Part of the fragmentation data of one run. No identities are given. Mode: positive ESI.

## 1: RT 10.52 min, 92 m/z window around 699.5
# Peak m/z	height
429.075	631
517.591	495
527.759	675
528.822	550
536.792	504
552.678	946
556.880	564
560.669	566
584.632	999
585.564	737
589.675	528
593.716	742
595.659	531
600.696	773
601.760	534
607.702	751
619.606	541
621.581	515
624.715	489
634.681	739
642.978	551
653.574	556

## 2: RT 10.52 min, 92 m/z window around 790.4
# Peak m/z	height
591.679	814
595.643	748
597.657	749
598.669	989
608.639	825
608.651	688
636.630	984
638.626	916
639.587	740
639.692	670
641.560	918
655.628	999
658.596	858
670.631	794
670.749	650
675.680	942
678.619	799
686.510	657
695.577	661
696.580	882
712.554	670
733.611	679

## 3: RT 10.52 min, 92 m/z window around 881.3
# Peak m/z	height
593.663	934
608.020	567
614.628	570
638.633	581
649.576	586
656.589	655
663.519	592
673.520	796
677.685	599
679.575	999
686.633	703
699.585	743
724.540	688
733.586	761
738.506	625
739.553	625
757.598	598
765.540	636
776.482	570
790.539	575
955.447	711
1135.504	602

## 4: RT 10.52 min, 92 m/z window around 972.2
# Peak m/z	height
641.665	568
671.534	581
681.306	585
701.635	594
709.599	797
728.545	605
746.602	613
750.612	614
753.692	547
754.481	616
761.508	619
766.494	621
788.471	595
789.594	560
809.936	993
815.415	782
816.653	641
820.440	999
824.665	572
861.612	585
871.416	662
879.423	665

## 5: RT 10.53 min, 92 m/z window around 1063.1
# Peak m/z	height
647.700	540
678.706	691
712.609	567
775.664	665
809.325	566
820.427	608
822.518	761
825.508	610
832.447	689
833.600	575
838.535	999
839.449	692
845.465	579
858.435	544
874.358	706
876.633	629
886.639	593
896.398	477
897.483	636
940.491	733
972.472	497
1196.627	551

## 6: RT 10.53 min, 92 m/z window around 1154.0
# Peak m/z	height
753.561	542
842.454	645
844.532	574
867.486	655
880.552	513
890.505	700
893.550	591
902.439	445
916.344	673
923.498	600
938.509	605
939.420	605
944.619	607
950.515	457
953.423	458
963.482	920
977.319	695
988.494	543
994.572	467
1002.258	469
1005.475	470
1136.598	999

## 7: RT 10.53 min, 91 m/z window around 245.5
# Peak m/z	height
149.020	197
182.959	234
190.935	86
205.082	152
207.029	114
208.166	135
214.913	114
217.103	160
223.061	258
223.985	228
226.178	999
227.182	182
239.088	146
244.188	589
245.192	99
266.169	385
267.172	117
269.956	544
271.953	517
273.952	121
279.156	239
281.047	126

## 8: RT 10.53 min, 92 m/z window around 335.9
# Peak m/z	height
258.860	93
272.878	118
281.049	999
282.050	258
283.045	192
295.892	65
297.079	719
298.079	167
299.069	261
300.869	119
301.138	587
302.145	119
308.084	145
313.902	169
318.876	71
333.206	66
335.215	72
341.900	67
355.067	78
360.885	102
371.097	124
371.317	72

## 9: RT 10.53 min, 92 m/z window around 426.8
# Peak m/z	height
214.913	260
255.193	233
371.795	616
372.797	254
392.820	242
399.343	233
404.787	265
413.797	223
417.797	233
421.323	334
429.089	262
430.880	275
441.798	681
442.794	284
443.799	260
445.122	257
445.789	796
447.791	312
449.787	999
453.815	230
463.809	238
467.796	276

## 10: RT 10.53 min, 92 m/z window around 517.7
# Peak m/z	height
371.791	330
372.796	75
404.790	158
413.806	68
439.801	91
441.799	961
442.797	390
443.799	329
444.798	81
445.793	999
446.792	315
447.788	166
449.788	402
450.787	78
453.781	72
459.810	151
461.805	68
463.807	142
482.824	164
483.829	83
486.818	149
503.200	82

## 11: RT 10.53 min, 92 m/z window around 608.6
# Peak m/z	height
355.069	749
356.076	510
442.798	485
443.808	770
478.795	591
484.733	507
506.743	555
514.737	541
515.719	469
515.795	487
526.744	547
533.719	698
537.730	479
541.726	518
545.790	576
559.736	489
562.647	659
562.736	999
563.666	566
568.753	493
569.632	531
593.672	503

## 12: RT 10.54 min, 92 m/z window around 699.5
# Peak m/z	height
441.795	425
515.751	421
535.645	585
544.731	472
554.709	417
558.732	598
561.645	999
570.793	604
583.586	428
585.661	490
593.643	616
594.634	473
602.658	724
608.589	499
608.747	561
616.663	440
620.608	420
630.591	678
638.553	426
638.664	554
640.662	448
668.691	567

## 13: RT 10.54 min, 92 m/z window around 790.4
# Peak m/z	height
540.646	481
566.624	492
597.677	384
609.715	409
622.632	578
626.636	373
635.717	501
638.626	439
644.708	378
656.727	509
664.683	384
670.561	600
672.594	558
681.637	389
688.648	999
700.595	394
703.628	680
711.570	397
713.709	442
744.588	542
750.660	408
882.479	442

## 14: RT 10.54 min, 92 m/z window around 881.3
# Peak m/z	height
593.744	551
613.604	560
640.532	644
667.630	658
669.588	805
671.744	659
678.671	810
686.592	593
716.696	757
732.603	612
733.582	575
738.735	615
742.425	925
750.142	619
750.621	698
757.540	584
767.502	705
769.562	588
774.616	551
780.568	553
798.634	999
814.588	565

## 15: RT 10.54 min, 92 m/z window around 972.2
# Peak m/z	height
674.593	669
712.589	619
717.570	620
722.570	830
746.456	633
747.691	634
752.562	636
763.624	569
768.476	999
773.422	573
804.490	657
808.471	732
808.631	659
814.692	661
820.494	663
822.601	591
830.441	594
830.648	668
875.583	609
914.493	584
925.483	705
936.459	630

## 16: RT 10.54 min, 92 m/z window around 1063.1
# Peak m/z	height
688.510	692
766.585	568
779.612	655
806.575	999
824.950	758
844.489	596
847.530	598
858.591	730
864.511	603
867.527	863
875.497	607
886.452	785
897.481	615
908.578	795
921.305	890
941.423	809
945.477	631
946.490	541
977.685	641
994.494	555
1004.440	558
1135.610	494

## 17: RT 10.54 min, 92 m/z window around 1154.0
# Peak m/z	height
721.407	672
733.612	814
830.429	721
838.600	677
840.411	678
845.542	777
849.506	730
890.600	747
904.445	803
918.430	708
923.437	913
932.515	764
940.447	717
952.428	927
953.513	824
954.507	722
964.460	778
965.551	934
966.441	726
987.560	734
992.539	999
1019.555	959

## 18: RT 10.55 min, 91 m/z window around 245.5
# Peak m/z	height
141.955	155
149.020	266
182.959	379
190.937	152
205.083	141
207.030	161
208.941	134
214.913	193
217.104	190
223.061	345
223.986	263
226.178	727
230.887	142
238.914	148
239.084	208
244.189	448
266.169	377
269.954	999
271.954	882
273.951	159
279.156	221
281.047	203

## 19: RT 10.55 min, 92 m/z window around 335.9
# Peak m/z	height
214.916	73
254.863	63
258.861	114
272.872	101
281.047	999
282.049	324
283.048	163
295.893	68
297.080	604
298.081	179
299.064	215
300.878	153
301.137	539
302.141	65
308.083	96
313.901	175
335.212	75
355.063	111
358.889	66
360.884	103
371.097	102
371.314	63

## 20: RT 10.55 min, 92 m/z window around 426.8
# Peak m/z	height
341.015	251
359.792	223
363.785	225
367.801	273
368.798	215
371.792	669
373.786	220
404.787	454
413.806	315
429.087	214
430.879	244
432.879	288
441.798	796
442.802	282
445.790	927
446.790	354
447.793	312
449.784	999
450.786	272
451.806	283
453.785	302
467.800	281

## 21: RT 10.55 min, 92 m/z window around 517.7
# Peak m/z	height
369.795	72
371.793	337
372.794	104
404.788	174
413.802	83
439.803	148
441.797	999
442.797	399
443.795	345
444.796	110
445.791	954
446.792	323
447.792	174
449.786	392
450.786	82
459.806	154
460.814	72
463.803	154
464.804	79
482.824	172
486.822	134
503.199	98

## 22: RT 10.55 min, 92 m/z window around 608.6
# Peak m/z	height
214.917	567
355.065	958
441.804	555
475.686	493
476.680	515
480.646	744
493.694	628
496.716	609
513.710	876
517.589	515
521.702	560
523.706	604
530.729	999
537.663	524
540.758	526
544.775	484
545.721	573
548.692	596
559.911	491
560.673	737
567.709	494
587.696	686

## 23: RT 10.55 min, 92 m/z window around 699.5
# Peak m/z	height
430.077	679
445.803	601
517.676	907
526.749	849
543.694	664
544.605	598
552.662	870
554.735	738
559.667	640
562.625	675
578.775	754
582.721	687
585.621	999
588.582	933
593.628	902
595.630	938
595.679	973
615.662	636
643.218	650
645.610	868
651.536	654
805.437	808

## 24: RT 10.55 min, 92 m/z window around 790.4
# Peak m/z	height
593.667	729
605.575	526
605.639	579
640.660	541
643.743	570
645.560	598
647.569	599
649.549	818
653.674	574
659.639	577
671.640	776
673.618	999
682.567	615
684.625	503
687.505	505
687.668	589
691.589	759
692.493	506
713.782	514
722.577	575
780.494	598
788.447	540

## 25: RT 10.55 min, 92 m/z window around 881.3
# Peak m/z	height
564.698	687
590.658	703
605.736	647
628.599	659
666.562	611
686.624	999
688.341	621
696.579	624
703.510	628
706.514	629
710.526	841
711.540	701
712.582	702
741.614	573
744.555	861
750.554	576
751.068	720
760.548	580
763.713	872
766.523	728
785.636	811
810.493	599

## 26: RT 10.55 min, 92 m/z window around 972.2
# Peak m/z	height
605.609	557
682.312	656
690.548	660
691.425	595
692.581	859
714.571	806
724.649	642
726.518	542
726.567	610
750.706	826
754.569	552
760.599	554
770.708	523
782.479	527
790.714	565
806.630	999
814.415	932
819.566	863
825.374	722
840.586	656
1113.443	755
1196.558	782

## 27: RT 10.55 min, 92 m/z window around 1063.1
# Peak m/z	height
120.080	684
776.565	666
781.646	594
821.427	609
826.534	611
837.456	999
848.489	812
861.402	623
865.508	703
871.579	588
873.461	706
876.553	786
883.561	553
890.454	555
897.430	637
902.393	638
902.476	559
920.644	725
921.403	564
927.436	566
948.393	654
1011.417	676

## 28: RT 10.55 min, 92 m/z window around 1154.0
# Peak m/z	height
500.261	761
769.444	653
771.435	581
792.429	589
798.461	665
804.575	668
809.534	559
816.453	560
822.403	750
830.458	679
855.374	689
891.556	703
900.413	628
926.530	558
959.370	648
961.540	608
965.376	732
971.410	652
979.359	982
990.450	741
1008.452	581
1012.526	999

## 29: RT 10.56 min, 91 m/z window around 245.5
# Peak m/z	height
141.956	157
149.021	265
182.958	411
190.934	155
205.081	202
207.030	203
214.913	180
215.125	142
217.103	219
223.060	423
223.986	309
226.177	295
230.887	151
238.911	159
239.087	259
244.187	185
267.058	141
269.954	999
271.953	784
273.952	191
279.155	357
281.046	268

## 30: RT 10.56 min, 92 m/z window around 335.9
# Peak m/z	height
258.858	112
259.864	75
272.875	92
281.047	999
282.047	261
283.047	193
295.891	85
297.077	766
298.079	212
299.063	226
300.871	148
301.136	521
302.140	102
308.083	141
313.900	217
314.903	85
341.900	90
355.065	86
358.884	102
360.884	127
371.096	95
371.311	73

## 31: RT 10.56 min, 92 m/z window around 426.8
# Peak m/z	height
371.788	571
372.797	278
389.801	226
393.295	219
404.789	416
408.782	219
414.803	216
417.800	278
421.322	270
430.885	252
431.814	273
441.794	596
442.799	432
443.798	283
445.116	309
445.791	688
446.788	242
447.794	385
449.784	999
450.782	262
463.806	229
467.797	247

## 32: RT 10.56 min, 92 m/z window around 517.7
# Peak m/z	height
367.799	63
369.795	79
371.794	378
372.789	85
404.787	201
413.804	70
439.802	139
441.796	994
442.799	360
443.795	276
444.801	67
445.791	999
446.792	265
447.790	166
449.786	272
450.789	97
459.808	144
460.810	68
463.804	105
467.796	66
482.820	95
486.815	112

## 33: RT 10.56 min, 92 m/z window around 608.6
# Peak m/z	height
355.066	999
356.067	493
371.790	773
441.793	513
443.801	477
483.713	556
486.721	596
489.747	656
492.730	561
498.734	603
500.792	624
501.656	566
513.728	711
517.668	615
521.711	677
532.722	603
536.636	525
538.721	546
545.711	529
546.698	632
548.693	490
558.722	598

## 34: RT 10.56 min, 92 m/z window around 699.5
# Peak m/z	height
482.736	629
516.635	558
516.756	604
536.774	616
548.762	670
554.733	530
564.614	583
573.664	539
589.797	745
591.663	920
592.607	796
596.757	549
597.648	575
604.527	754
607.682	554
608.613	605
609.677	555
617.650	534
626.776	614
638.624	620
661.633	999
698.422	594

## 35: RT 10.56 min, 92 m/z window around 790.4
# Peak m/z	height
288.924	709
568.540	770
575.710	678
602.648	925
611.692	699
633.569	609
635.644	780
644.627	819
655.573	896
663.593	762
665.603	763
677.590	700
682.580	703
690.715	707
703.463	999
707.651	644
718.565	865
739.607	659
781.592	677
798.431	684
816.490	615
825.393	773

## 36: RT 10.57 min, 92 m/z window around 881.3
# Peak m/z	height
120.078	365
591.631	441
598.613	444
618.617	451
654.353	619
666.637	495
690.497	371
696.669	426
699.217	427
710.060	484
724.526	380
728.538	381
746.356	551
752.549	498
756.626	388
757.470	389
757.653	999
761.545	501
796.504	683
812.607	460
818.508	519
853.425	648

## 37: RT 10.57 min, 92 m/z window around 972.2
# Peak m/z	height
625.625	579
699.690	612
706.504	999
724.502	700
724.579	545
733.587	626
734.513	548
738.612	707
740.530	629
761.518	718
773.446	844
779.479	847
782.654	647
803.423	819
846.442	673
867.715	596
878.466	600
878.560	685
884.351	688
884.562	602
895.397	692
917.403	876

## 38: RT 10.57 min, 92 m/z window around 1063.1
# Peak m/z	height
740.482	665
806.549	486
818.428	490
818.625	839
819.501	630
829.419	563
832.501	529
839.539	496
844.482	497
846.558	569
852.585	999
855.451	858
874.331	578
879.511	725
890.432	656
891.421	657
901.521	660
917.369	740
933.448	598
946.462	601
1102.539	649
1135.627	659

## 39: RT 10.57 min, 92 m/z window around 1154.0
# Peak m/z	height
756.497	506
812.470	590
837.465	599
842.471	534
848.621	670
854.373	470
854.461	605
876.342	544
893.470	550
903.327	484
905.432	554
911.422	625
912.465	417
914.600	417
938.427	423
944.339	565
950.391	567
963.418	999
979.340	719
1002.210	582
1003.471	510
1027.378	442

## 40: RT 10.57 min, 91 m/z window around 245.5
# Peak m/z	height
137.961	152
141.955	140
149.020	219
182.958	383
190.939	153
205.084	203
207.029	219
208.942	150
214.914	221
217.102	241
223.060	364
223.984	292
226.178	129
230.886	139
238.912	106
239.084	241
267.059	106
269.955	999
271.952	906
273.953	186
279.154	341
281.049	211

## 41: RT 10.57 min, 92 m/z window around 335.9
# Peak m/z	height
214.914	65
258.861	107
272.879	96
281.049	999
282.048	262
283.044	190
295.891	75
297.078	757
298.080	171
299.068	240
300.869	157
301.139	581
302.142	115
308.086	129
313.901	190
314.905	80
341.895	83
354.927	59
355.063	131
358.887	76
360.885	113
371.094	120

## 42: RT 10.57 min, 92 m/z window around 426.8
# Peak m/z	height
255.192	230
341.008	274
359.794	214
367.793	230
369.801	225
371.792	601
372.797	327
393.292	207
399.341	229
404.791	529
408.790	233
413.801	203
421.324	250
441.800	660
442.802	246
443.805	342
445.792	739
447.788	243
449.790	999
450.785	247
453.778	198
467.802	284

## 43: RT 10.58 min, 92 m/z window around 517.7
# Peak m/z	height
371.793	294
372.795	110
404.789	148
413.804	60
417.796	55
439.802	139
441.799	999
442.800	391
443.799	293
444.800	76
445.794	988
446.792	320
447.791	142
449.790	403
450.790	79
459.812	212
460.812	56
463.805	153
482.824	146
483.822	67
486.818	124
503.199	70

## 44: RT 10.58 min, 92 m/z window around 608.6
# Peak m/z	height
355.070	490
441.799	621
442.793	473
443.800	423
445.798	737
483.710	442
484.731	999
494.707	394
497.695	343
500.751	423
502.704	504
507.696	333
510.715	361
531.731	395
554.736	501
558.689	419
558.725	475
562.718	365
563.652	393
569.753	367
573.712	411
584.713	343

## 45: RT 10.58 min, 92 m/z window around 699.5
# Peak m/z	height
508.729	951
536.674	608
543.343	546
549.769	549
553.628	617
554.738	507
558.637	509
561.663	999
578.679	676
592.672	639
592.708	502
593.677	571
597.669	527
599.657	642
601.624	598
611.669	764
615.618	465
622.706	514
628.638	564
632.584	471
634.678	614
651.585	478

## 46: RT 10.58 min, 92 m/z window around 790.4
# Peak m/z	height
288.922	600
594.642	829
596.650	702
597.643	735
598.657	672
607.672	999
610.628	808
634.609	790
644.578	598
649.581	666
661.690	605
665.653	809
667.508	912
669.498	609
672.652	610
682.994	683
714.582	629
714.619	699
719.519	841
728.570	847
743.466	641
1075.505	643

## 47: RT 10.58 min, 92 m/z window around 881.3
# Peak m/z	height
568.640	607
649.617	615
667.597	623
695.694	636
698.686	638
708.629	999
715.565	645
721.679	648
727.528	651
731.585	653
733.449	653
749.621	660
750.560	661
774.625	672
782.536	675
790.588	603
797.593	606
800.429	682
832.531	774
841.437	700
850.561	625
864.465	631

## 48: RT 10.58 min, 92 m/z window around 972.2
# Peak m/z	height
120.081	788
628.578	513
643.703	622
665.656	563
705.563	724
709.593	726
728.490	883
738.568	593
744.578	558
748.461	559
760.511	677
773.620	531
785.036	687
786.366	535
789.588	536
794.494	999
825.580	705
828.625	706
832.799	708
834.634	866
1086.459	719
1110.526	636

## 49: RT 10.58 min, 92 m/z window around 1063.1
# Peak m/z	height
741.553	659
762.558	520
770.535	598
802.660	686
805.440	573
815.522	999
821.558	771
832.478	932
842.460	703
858.543	710
869.503	714
875.519	558
888.498	601
892.330	643
905.708	648
907.453	608
919.588	735
922.503	572
955.397	749
995.511	594
1014.515	771
1024.416	517

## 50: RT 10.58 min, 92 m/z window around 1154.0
# Peak m/z	height
120.081	585
809.434	999
826.577	727
832.454	729
834.580	568
840.535	652
846.666	654
868.546	994
874.419	498
875.498	831
919.375	639
923.630	640
938.489	517
948.559	606
978.254	703
992.469	619
1004.444	534
1038.445	453
1051.536	455
1054.334	456
1061.595	458
1065.297	459

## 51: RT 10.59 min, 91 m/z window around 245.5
# Peak m/z	height
141.955	154
149.020	284
182.958	388
190.935	133
205.081	208
207.027	146
208.941	157
214.913	213
217.102	174
223.061	526
223.985	422
226.178	119
230.885	178
238.912	122
239.087	176
258.883	136
267.059	127
269.953	999
271.953	932
273.949	227
279.157	317
281.045	208

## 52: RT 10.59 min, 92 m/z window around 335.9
# Peak m/z	height
214.916	72
254.865	79
258.861	150
272.874	122
281.047	999
282.049	330
283.047	164
295.889	88
297.078	554
298.079	151
299.062	205
299.889	73
300.870	96
301.136	551
308.087	123
313.904	249
335.217	83
355.067	102
358.888	86
360.883	136
371.096	94
371.307	90

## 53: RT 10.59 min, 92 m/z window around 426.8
# Peak m/z	height
341.018	209
367.793	217
369.798	202
371.792	415
372.794	255
373.791	265
385.808	206
392.811	208
393.292	253
399.340	204
400.794	208
404.789	368
413.802	304
417.797	205
430.884	256
441.796	446
442.796	230
445.110	208
445.790	791
449.784	999
450.787	372
467.801	298

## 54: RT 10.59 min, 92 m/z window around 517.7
# Peak m/z	height
359.793	67
367.797	67
371.790	349
372.790	78
404.788	178
439.802	172
441.799	999
442.797	382
443.798	317
444.795	91
445.791	930
446.791	260
447.793	155
449.785	390
450.790	68
459.805	165
460.804	71
463.803	104
482.826	132
483.825	83
486.820	147
503.196	83

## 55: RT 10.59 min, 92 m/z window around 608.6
# Peak m/z	height
355.064	853
441.800	672
443.805	509
452.740	454
477.775	466
484.714	579
498.090	444
498.749	587
506.661	464
513.669	435
523.837	455
530.703	458
533.634	492
534.665	739
544.735	498
557.109	570
558.720	453
559.609	437
571.699	476
580.745	445
589.241	999
615.120	440

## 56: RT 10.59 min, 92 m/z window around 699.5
# Peak m/z	height
521.686	628
526.739	534
558.740	550
560.698	551
571.633	606
575.776	507
584.577	511
593.603	721
594.677	619
595.656	619
599.639	569
607.639	730
614.664	707
618.629	999
620.505	632
630.702	531
635.777	693
645.691	644
663.444	544
663.773	490
670.818	493
689.157	500

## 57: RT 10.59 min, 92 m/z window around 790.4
# Peak m/z	height
536.792	504
545.721	448
594.661	531
596.716	553
597.655	447
602.609	556
604.658	771
610.575	602
619.632	585
626.687	436
640.570	507
640.678	463
649.586	999
650.584	578
663.639	628
667.652	562
670.540	451
671.705	632
685.544	593
711.713	604
746.632	571
767.571	579

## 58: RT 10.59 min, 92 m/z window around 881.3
# Peak m/z	height
678.568	508
693.608	999
696.568	801
698.656	774
700.564	574
709.596	837
711.516	867
715.571	522
717.754	668
720.568	698
721.617	524
726.473	526
732.605	675
742.547	620
744.553	887
749.748	534
756.577	537
767.638	540
782.554	546
786.590	547
807.428	616
814.853	495

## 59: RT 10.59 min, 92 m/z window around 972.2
# Peak m/z	height
355.069	479
630.652	574
674.643	495
687.614	999
692.593	535
718.576	511
739.514	691
739.633	518
751.599	940
762.595	701
777.529	638
778.444	567
790.506	571
802.431	647
802.559	648
804.536	648
817.506	581
843.492	811
855.368	520
867.470	523
891.458	682
923.453	579

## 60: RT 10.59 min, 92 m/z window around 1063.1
# Peak m/z	height
737.616	625
791.509	607
796.576	650
824.441	578
827.546	662
828.660	745
832.456	664
835.644	748
837.402	999
841.452	584
844.587	753
847.081	670
854.413	673
871.428	637
878.501	682
880.498	598
883.512	641
891.551	601
895.444	689
905.456	736
925.541	657
929.419	833

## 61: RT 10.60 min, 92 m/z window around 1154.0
# Peak m/z	height
775.412	758
801.592	771
818.563	693
827.494	696
855.432	885
863.534	711
891.471	632
900.543	908
911.469	822
913.553	823
922.356	643
925.537	644
933.642	832
942.486	697
967.590	753
971.522	566
988.348	856
990.360	571
1007.467	768
1022.522	871
1090.467	999
1125.541	710

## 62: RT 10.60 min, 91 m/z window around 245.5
# Peak m/z	height
137.960	109
141.956	124
149.019	244
155.001	93
182.958	406
205.083	212
207.029	200
208.940	178
214.915	119
217.105	186
223.061	413
223.986	320
230.886	114
239.086	185
258.884	95
267.060	101
269.955	999
271.183	95
271.954	862
273.951	227
279.155	269
281.047	185

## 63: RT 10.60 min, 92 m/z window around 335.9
# Peak m/z	height
258.858	96
272.874	104
281.048	999
282.051	309
283.046	218
295.889	73
297.079	649
298.081	192
299.058	164
299.074	110
300.872	117
301.137	542
308.085	161
313.900	178
314.906	75
335.217	83
341.896	86
355.066	101
358.887	95
360.887	118
371.098	86
371.314	79

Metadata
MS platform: TripleTOF 6600
